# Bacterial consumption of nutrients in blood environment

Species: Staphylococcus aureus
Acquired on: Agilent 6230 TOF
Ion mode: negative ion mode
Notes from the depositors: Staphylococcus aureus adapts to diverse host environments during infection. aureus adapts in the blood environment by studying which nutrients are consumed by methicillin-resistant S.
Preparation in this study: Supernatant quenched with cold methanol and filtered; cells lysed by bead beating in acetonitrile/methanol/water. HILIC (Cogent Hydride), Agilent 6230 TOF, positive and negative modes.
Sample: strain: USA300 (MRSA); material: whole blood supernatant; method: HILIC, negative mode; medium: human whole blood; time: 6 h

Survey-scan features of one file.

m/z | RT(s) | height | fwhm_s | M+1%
810.690 | 569 | 8.4e3 | 69 | -
120.927 | 569 | 7.7e3 | 59 | -
933.602 | 569 | 7.1e3 | 36 | 76
234.100 | 570 | 9.1e3 | 36 | -
1021.605 | 571 | 1.1e4 | 12 | -
744.713 | 571 | 7.7e3 | 38 | -
438.803 | 571 | 6.1e3 | 68 | -
826.667 | 572 | 7.7e3 | 52 | -
760.685 | 572 | 6.1e3 | 14 | -
331.001 | 573 | 1.1e4 | 40 | -
742.703 | 573 | 9.2e3 | 56 | -
658.740 | 573 | 8.9e3 | 71 | -
220.939 | 574 | 9.4e3 | 11 | -
213.934 | 574 | 9.3e3 | 18 | -
1022.601 | 574 | 9.0e3 | 7 | 63
350.896 | 574 | 8.0e3 | 6 | -
660.745 | 574 | 6.5e3 | 57 | -
894.652 | 576 | 6.7e3 | 57 | -
223.081 | 577 | 9.2e3 | 15 | -
354.841 | 577 | 7.4e3 | 82 | -
214.922 | 577 | 6.8e3 | 13 | -
744.712 | 577 | 6.4e3 | 33 | -
728.733 | 578 | 6.6e3 | 70 | -
581.525 | 579 | 9.9e3 | 140 | -
202.891 | 579 | 6.5e3 | 44 | -
940.666 | 579 | 6.0e3 | 15 | -
350.895 | 580 | 8.3e3 | 46 | -
269.089 | 583 | 1.2e4 | 31 | -
265.093 | 584 | 1.0e4 | 9 | -
260.999 | 585 | 7.3e3 | 19 | -
344.963 | 585 | 7.0e3 | 16 | -
251.098 | 585 | 6.2e3 | 16 | -
145.964 | 586 | 1.5e4 | 19 | -
239.016 | 587 | 1.8e4 | 16 | -
198.945 | 587 | 1.4e4 | 102 | -
794.720 | 588 | 6.2e3 | 13 | -
318.117 | 589 | 6.6e3 | 8 | -
956.684 | 589 | 6.0e3 | 22 | -
276.973 | 590 | 7.5e3 | 12 | -
66.000 | 590 | 7.1e3 | 43 | -
418.883 | 591 | 6.1e3 | 70 | -
181.979 | 592 | 1.0e4 | 17 | -
726.726 | 592 | 8.6e3 | 79 | -
422.829 | 592 | 8.4e3 | 109 | -
644.765 | 592 | 6.9e3 | 61 | -
872.724 | 593 | 7.5e3 | 117 | -
796.719 | 593 | 6.2e3 | 36 | -
198.010 | 594 | 1.1e4 | 22 | -
182.989 | 594 | 9.7e3 | 19 | -
642.766 | 595 | 8.9e3 | 135 | -
193.083 | 595 | 6.5e3 | 32 | -
579.380 | 596 | 9.9e3 | 180 | -
492.815 | 597 | 6.4e3 | 36 | -
118.930 | 598 | 1.6e4 | 154 | -
507.338 | 598 | 1.2e4 | 158 | -
1024.669 | 598 | 6.0e3 | 17 | -
260.909 | 598 | 6.0e3 | 37 | -
213.938 | 599 | 1.6e4 | 20 | -
194.100 | 599 | 1.2e4 | 43 | -
654.796 | 599 | 7.5e3 | 119 | -
461.335 | 600 | 1.5e4 | 93 | -
223.060 | 600 | 9.7e3 | 10 | -
710.753 | 600 | 8.9e3 | 160 | -
270.879 | 600 | 8.6e3 | 103 | -
340.231 | 600 | 8.3e3 | 60 | -
256.128 | 600 | 7.4e3 | 9 | -
794.719 | 600 | 7.4e3 | 55 | 48
712.755 | 600 | 6.7e3 | 32 | -
298.151 | 601 | 2.0e4 | 57 | -
211.084 | 601 | 9.6e3 | 39 | -
250.127 | 601 | 8.3e3 | 15 | -
155.005 | 601 | 7.8e3 | 7 | -
515.388 | 601 | 7.3e3 | 71 | -
788.765 | 603 | 1.0e4 | 115 | -
404.266 | 603 | 9.5e3 | 100 | -
182.985 | 603 | 9.4e3 | 8 | -
262.908 | 603 | 7.6e3 | 24 | -
722.781 | 603 | 7.2e3 | 109 | -
132.949 | 603 | 6.4e3 | 17 | -
217.936 | 603 | 6.3e3 | 45 | -
300.063 | 603 | 5.9e3 | 11 | -
220.941 | 604 | 1.3e4 | 19 | -
138.018 | 605 | 1.9e4 | 165 | -
266.934 | 605 | 1.1e4 | 38 | -
792.855 | 605 | 7.1e3 | 9 | -
266.936 | 606 | 1.2e4 | 31 | -
628.791 | 606 | 6.3e3 | 38 | -
780.739 | 606 | 6.0e3 | 70 | -
111.859 | 607 | 1.0e4 | 7 | -
312.170 | 607 | 9.8e3 | 89 | -
331.079 | 607 | 8.3e3 | 40 | -
66.000 | 608 | 7.1e3 | 55 | -
560.803 | 608 | 6.5e3 | 101 | -
262.089 | 609 | 2.8e4 | 33 | -
339.226 | 609 | 2.6e4 | 115 | -
182.988 | 609 | 1.0e4 | 10 | -
223.050 | 610 | 1.5e4 | 8 | -
90.133 | 610 | 1.2e4 | 10 | -
251.099 | 610 | 8.7e3 | 58 | -
344.963 | 610 | 8.4e3 | 11 | -
105.960 | 610 | 8.0e3 | 194 | -
412.946 | 610 | 7.9e3 | 13 | -
144.922 | 611 | 1.7e4 | 70 | -
480.933 | 611 | 6.0e3 | 15 | -
496.906 | 611 | 6.0e3 | 6 | -
366.138 | 612 | 1.8e4 | 58 | -
260.997 | 612 | 1.3e4 | 12 | -
480.132 | 612 | 9.3e3 | 16 | -
328.985 | 612 | 8.2e3 | 12 | -
276.972 | 612 | 8.1e3 | 14 | -
296.977 | 612 | 8.0e3 | 71 | -
160.954 | 612 | 7.1e3 | 17 | -
256.953 | 612 | 7.1e3 | 23 | -
792.848 | 612 | 6.5e3 | 67 | -
351.095 | 612 | 6.5e3 | 11 | -
564.892 | 612 | 5.9e3 | 10 | -
364.087 | 613 | 2.8e4 | 25 | 23
242.022 | 613 | 8.8e3 | 39 | -
283.007 | 613 | 8.2e3 | 56 | -
322.086 | 613 | 7.6e3 | 18 | -
172.948 | 613 | 7.0e3 | 11 | -
486.871 | 613 | 6.4e3 | 109 | -
154.034 | 613 | 6.1e3 | 65 | -
629.380 | 613 | 6.0e3 | 69 | -
151.050 | 614 | 2.9e4 | 108 | -
514.892 | 614 | 6.5e3 | 165 | -
297.150 | 615 | 1.4e4 | 48 | -
177.063 | 615 | 8.2e3 | 86 | -
182.990 | 616 | 1.1e4 | 24 | -
182.024 | 616 | 1.1e4 | 23 | -
334.929 | 616 | 7.1e3 | 14 | -
174.958 | 616 | 7.0e3 | 26 | -
874.729 | 616 | 6.1e3 | 49 | -
159.063 | 616 | 6.0e3 | 26 | -
253.093 | 617 | 1.7e4 | 36 | -
207.086 | 617 | 9.8e3 | 39 | -
112.040 | 618 | 2.9e4 | 90 | -
286.060 | 618 | 6.5e3 | 6 | -
270.074 | 619 | 9.4e3 | 28 | -
628.792 | 619 | 6.8e3 | 32 | -
145.972 | 620 | 2.2e4 | 88 | -
240.088 | 620 | 1.6e4 | 118 | -
778.740 | 620 | 8.5e3 | 122 | -
1038.016 | 620 | 6.9e3 | 16 | -
820.723 | 620 | 6.7e3 | 50 | -
340.228 | 620 | 6.4e3 | 51 | -
712.758 | 620 | 6.3e3 | 75 | -
196.024 | 620 | 6.2e3 | 19 | -
684.753 | 620 | 5.9e3 | 45 | -
649.512 | 621 | 2.3e4 | 78 | 47
220.947 | 622 | 1.4e4 | 7 | -
522.322 | 622 | 8.1e3 | 48 | 56
1065.926 | 622 | 7.4e3 | 73 | 47
403.263 | 623 | 2.6e4 | 120 | -
558.804 | 623 | 9.8e3 | 106 | -
497.303 | 623 | 9.3e3 | 53 | -
490.817 | 623 | 8.0e3 | 156 | -
338.867 | 624 | 1.0e4 | 135 | -
1035.818 | 624 | 8.8e3 | 8 | -
188.914 | 624 | 6.0e3 | 47 | -
474.842 | 625 | 1.2e4 | 92 | -
351.091 | 625 | 1.0e4 | 26 | -
326.186 | 625 | 8.2e3 | 101 | -
214.957 | 625 | 6.7e3 | 25 | -
495.302 | 626 | 1.8e4 | 55 | -
297.148 | 626 | 1.6e4 | 37 | -
301.067 | 626 | 1.5e4 | 103 | -
182.029 | 626 | 1.2e4 | 18 | -
180.838 | 627 | 7.0e3 | 11 | -
933.603 | 627 | 6.1e3 | 25 | -
206.964 | 628 | 7.0e3 | 8 | -
252.092 | 628 | 6.2e3 | 6 | -
132.917 | 629 | 8.6e3 | 40 | -
1038.022 | 629 | 7.3e3 | 9 | -
286.950 | 629 | 5.9e3 | 13 | -
626.792 | 630 | 1.0e4 | 102 | -
99.972 | 630 | 6.9e3 | 69 | -
672.845 | 630 | 6.5e3 | 29 | -
256.902 | 630 | 5.9e3 | 78 | -
496.305 | 631 | 8.1e3 | 50 | -
186.917 | 632 | 1.2e4 | 147 | -
172.948 | 632 | 8.9e3 | 27 | -
194.095 | 632 | 6.4e3 | 18 | -
264.108 | 633 | 7.1e3 | 13 | -
300.072 | 633 | 7.0e3 | 23 | -
476.842 | 633 | 6.7e3 | 100 | -
157.009 | 633 | 6.7e3 | 44 | -
256.950 | 633 | 6.1e3 | 10 | -
269.085 | 634 | 3.3e4 | 20 | -
90.124 | 634 | 1.2e4 | 4 | -
406.855 | 634 | 1.0e4 | 112 | -
193.081 | 634 | 6.5e3 | 29 | -
612.816 | 634 | 6.1e3 | 58 | -
220.945 | 636 | 1.3e4 | 24 | -
307.066 | 636 | 8.7e3 | 21 | -
1037.997 | 636 | 7.4e3 | 15 | -
379.138 | 636 | 7.4e3 | 9 | -
378.102 | 637 | 3.2e4 | 19 | -
223.077 | 637 | 1.7e4 | 10 | -
271.077 | 637 | 9.5e3 | 14 | -
155.005 | 637 | 9.1e3 | 9 | -
762.765 | 637 | 8.6e3 | 95 | -
286.077 | 637 | 7.5e3 | 10 | -
327.104 | 637 | 6.8e3 | 16 | -
846.727 | 637 | 6.6e3 | 69 | -
286.948 | 638 | 7.0e3 | 12 | -
224.990 | 638 | 6.2e3 | 14 | -
193.084 | 639 | 6.7e3 | 33 | -
182.025 | 640 | 1.1e4 | 25 | -
250.127 | 640 | 9.9e3 | 9 | -
694.778 | 640 | 9.7e3 | 100 | -
216.018 | 640 | 7.7e3 | 26 | -
696.778 | 640 | 7.2e3 | 102 | -
194.973 | 641 | 1.4e4 | 6 | -
408.854 | 641 | 6.1e3 | 82 | -
772.790 | 642 | 9.4e3 | 89 | -
324.891 | 642 | 6.0e3 | 39 | -
393.170 | 643 | 7.1e3 | 59 | -
638.818 | 643 | 6.3e3 | 102 | -
552.857 | 644 | 2.1e4 | 98 | -
379.142 | 644 | 6.8e3 | 6 | -
178.842 | 646 | 1.8e4 | 77 | -
213.941 | 647 | 2.4e4 | 55 | -
301.998 | 647 | 7.2e3 | 13 | -
704.804 | 648 | 1.2e4 | 102 | -
856.750 | 648 | 7.4e3 | 105 | -
542.829 | 649 | 1.2e4 | 92 | -
111.861 | 649 | 1.1e4 | 23 | -
1038.015 | 649 | 8.7e3 | 15 | -
272.081 | 649 | 6.0e3 | 8 | -
365.095 | 650 | 1.2e4 | 11 | -
830.748 | 650 | 6.4e3 | 92 | -
313.089 | 651 | 9.6e3 | 12 | -
286.066 | 651 | 9.4e3 | 6 | -
680.801 | 651 | 6.3e3 | 78 | -
303.000 | 652 | 1.4e4 | 67 | -
224.996 | 653 | 7.4e3 | 13 | -
580.312 | 655 | 1.4e4 | 9 | 29
155.003 | 655 | 1.1e4 | 11 | -
214.958 | 655 | 7.6e3 | 19 | -
155.052 | 655 | 7.3e3 | 24 | -
90.130 | 656 | 1.3e4 | 13 | -
302.098 | 657 | 2.2e4 | 10 | 20
370.087 | 657 | 9.7e3 | 9 | -
612.815 | 657 | 6.8e3 | 44 | -
159.063 | 657 | 6.7e3 | 38 | -
188.915 | 658 | 5.9e3 | 31 | -
300.079 | 659 | 8.9e3 | 4 | -
260.909 | 659 | 7.7e3 | 72 | -
544.829 | 659 | 6.8e3 | 97 | -
327.103 | 659 | 5.9e3 | 7 | -
310.115 | 660 | 2.2e4 | 9 | -
213.948 | 660 | 1.7e4 | 9 | -
264.108 | 660 | 1.3e4 | 11 | -
256.953 | 660 | 8.3e3 | 31 | -
242.022 | 660 | 6.5e3 | 63 | -
254.905 | 661 | 1.2e4 | 106 | -
211.088 | 661 | 1.1e4 | 13 | -
220.940 | 662 | 1.8e4 | 26 | -
270.055 | 662 | 6.6e3 | 30 | -
152.994 | 662 | 6.3e3 | 28 | -
194.101 | 663 | 2.7e4 | 12 | -
279.077 | 663 | 2.5e4 | 22 | -
265.943 | 663 | 6.7e3 | 9 | -
159.061 | 663 | 6.4e3 | 8 | -
688.829 | 664 | 1.3e4 | 73 | -
390.880 | 664 | 1.2e4 | 90 | -
262.909 | 664 | 8.7e3 | 56 | -
296.976 | 664 | 6.9e3 | 8 | -
460.868 | 664 | 6.2e3 | 48 | -
194.974 | 665 | 2.2e4 | 122 | -
468.895 | 666 | 2.6e4 | 82 | -
90.130 | 666 | 1.4e4 | 4 | -
160.952 | 666 | 7.2e3 | 20 | -
620.844 | 667 | 1.9e4 | 76 | -
111.858 | 667 | 1.1e4 | 7 | -
198.951 | 667 | 1.1e4 | 62 | -
219.945 | 667 | 6.6e3 | 11 | -
824.796 | 667 | 6.2e3 | 32 | -
281.021 | 667 | 6.1e3 | 11 | -
188.910 | 668 | 6.2e3 | 22 | -
580.309 | 669 | 1.2e4 | 8 | 36
160.956 | 670 | 8.0e3 | 10 | -
840.774 | 670 | 6.9e3 | 84 | -
397.083 | 671 | 7.1e3 | 6 | -
225.058 | 671 | 6.0e3 | 21 | -
1037.992 | 672 | 8.1e3 | 26 | -
302.099 | 673 | 2.4e4 | 8 | -
220.941 | 673 | 1.5e4 | 13 | -
182.985 | 673 | 1.2e4 | 73 | -
136.862 | 674 | 1.9e4 | 44 | -
274.175 | 674 | 1.1e4 | 8 | -
180.846 | 674 | 8.8e3 | 21 | -
322.893 | 675 | 1.3e4 | 129 | -
594.842 | 675 | 1.1e4 | 61 | -
1021.639 | 675 | 1.1e4 | 11 | -
756.813 | 675 | 8.6e3 | 76 | -
730.814 | 676 | 8.0e3 | 27 | -
526.855 | 677 | 1.1e4 | 56 | -
610.816 | 677 | 1.1e4 | 81 | -
678.802 | 677 | 1.1e4 | 77 | -
746.790 | 677 | 8.9e3 | 64 | -
333.935 | 677 | 6.2e3 | 15 | -
104.953 | 678 | 2.5e4 | 114 | -
672.853 | 678 | 1.0e4 | 62 | -
213.941 | 680 | 2.1e4 | 24 | -
604.868 | 680 | 1.6e4 | 55 | -
90.133 | 680 | 1.4e4 | 17 | -
458.868 | 680 | 1.2e4 | 83 | -
662.827 | 680 | 8.9e3 | 63 | -
578.866 | 680 | 7.6e3 | 32 | -
764.764 | 680 | 6.4e3 | 84 | -
181.976 | 681 | 2.7e4 | 86 | -
536.883 | 681 | 2.3e4 | 73 | 17
452.921 | 681 | 1.7e4 | 63 | -
306.919 | 681 | 1.3e4 | 85 | -
442.894 | 681 | 8.0e3 | 93 | -
164.952 | 681 | 6.6e3 | 36 | -
798.790 | 681 | 5.9e3 | 31 | -
198.954 | 683 | 1.0e4 | 16 | -
374.906 | 683 | 9.4e3 | 69 | -
240.930 | 683 | 6.5e3 | 23 | -
310.927 | 683 | 6.2e3 | 40 | -
127.987 | 683 | 6.1e3 | 67 | -
814.774 | 683 | 6.1e3 | 57 | -
238.931 | 684 | 1.7e4 | 89 | -
397.081 | 684 | 1.3e4 | 7 | -
588.888 | 684 | 9.0e3 | 39 | -
510.880 | 684 | 6.6e3 | 42 | -
308.918 | 684 | 6.2e3 | 90 | -
96.970 | 685 | 1.9e4 | 125 | -
1021.636 | 685 | 1.1e4 | 10 | -
265.941 | 685 | 9.4e3 | 86 | -
333.932 | 685 | 6.1e3 | 37 | -
392.881 | 685 | 6.0e3 | 87 | -
339.214 | 686 | 1.1e4 | 12 | -
728.332 | 687 | 1.2e4 | 7 | -
63.984 | 687 | 8.3e3 | 115 | -
682.326 | 687 | 6.6e3 | 5 | -
310.931 | 687 | 6.1e3 | 12 | -
721.305 | 687 | 6.1e3 | 15 | -
264.146 | 688 | 6.8e3 | 7 | -
216.021 | 688 | 6.3e3 | 6 | -
255.959 | 689 | 7.9e3 | 37 | -
357.133 | 689 | 6.5e3 | 7 | -
238.024 | 690 | 1.9e4 | 15 | -
509.972 | 690 | 1.1e4 | 15 | -
577.960 | 690 | 1.0e4 | 16 | -
57.976 | 690 | 9.6e3 | 167 | -
645.947 | 690 | 8.6e3 | 15 | -
561.987 | 690 | 8.5e3 | 15 | -
399.108 | 690 | 7.8e3 | 10 | -
467.089 | 690 | 7.8e3 | 4 | -
224.995 | 690 | 7.3e3 | 7 | -
593.933 | 690 | 6.9e3 | 13 | -
729.908 | 690 | 6.6e3 | 8 | -
525.946 | 690 | 6.4e3 | 12 | -
567.933 | 690 | 5.9e3 | 13 | -
373.998 | 691 | 1.5e4 | 15 | -
441.985 | 691 | 1.4e4 | 15 | 29
240.037 | 691 | 1.0e4 | 6 | -
274.174 | 691 | 9.7e3 | 8 | -
280.009 | 691 | 8.4e3 | 14 | -
224.053 | 691 | 7.4e3 | 20 | -
254.040 | 691 | 7.1e3 | 5 | -
499.943 | 691 | 6.4e3 | 14 | -
1021.676 | 692 | 1.1e4 | 10 | -
661.919 | 692 | 6.4e3 | 14 | -
281.019 | 693 | 7.7e3 | 15 | -
521.913 | 693 | 6.6e3 | 93 | -
688.837 | 693 | 6.2e3 | 9 | -
588.899 | 694 | 6.7e3 | 7 | -
286.026 | 695 | 2.3e4 | 29 | -
271.958 | 695 | 7.0e3 | 22 | -
197.023 | 695 | 6.9e3 | 15 | -
203.966 | 695 | 6.0e3 | 22 | -
178.942 | 696 | 6.7e3 | 9 | -
296.041 | 697 | 8.7e3 | 13 | -
290.942 | 697 | 6.4e3 | 16 | -
192.974 | 697 | 6.2e3 | 11 | -
190.038 | 698 | 2.6e4 | 8 | -
176.044 | 698 | 1.8e4 | 19 | -
426.011 | 698 | 1.5e4 | 16 | -
312.033 | 698 | 1.1e4 | 8 | -
335.045 | 698 | 8.7e3 | 12 | -
152.998 | 698 | 6.5e3 | 12 | -
415.984 | 698 | 6.3e3 | 14 | -
200.071 | 698 | 6.0e3 | 15 | -
212.019 | 699 | 3.1e4 | 16 | -
252.044 | 699 | 2.9e4 | 9 | -
358.024 | 699 | 2.7e4 | 7 | -
214.015 | 699 | 1.5e4 | 12 | -
254.041 | 699 | 1.3e4 | 5 | -
493.998 | 699 | 1.1e4 | 16 | -
192.035 | 699 | 1.0e4 | 8 | -
347.089 | 699 | 9.6e3 | 12 | -
296.037 | 699 | 9.3e3 | 10 | -
347.994 | 699 | 8.8e3 | 16 | -
340.066 | 699 | 7.0e3 | 23 | -
403.030 | 699 | 7.0e3 | 12 | -
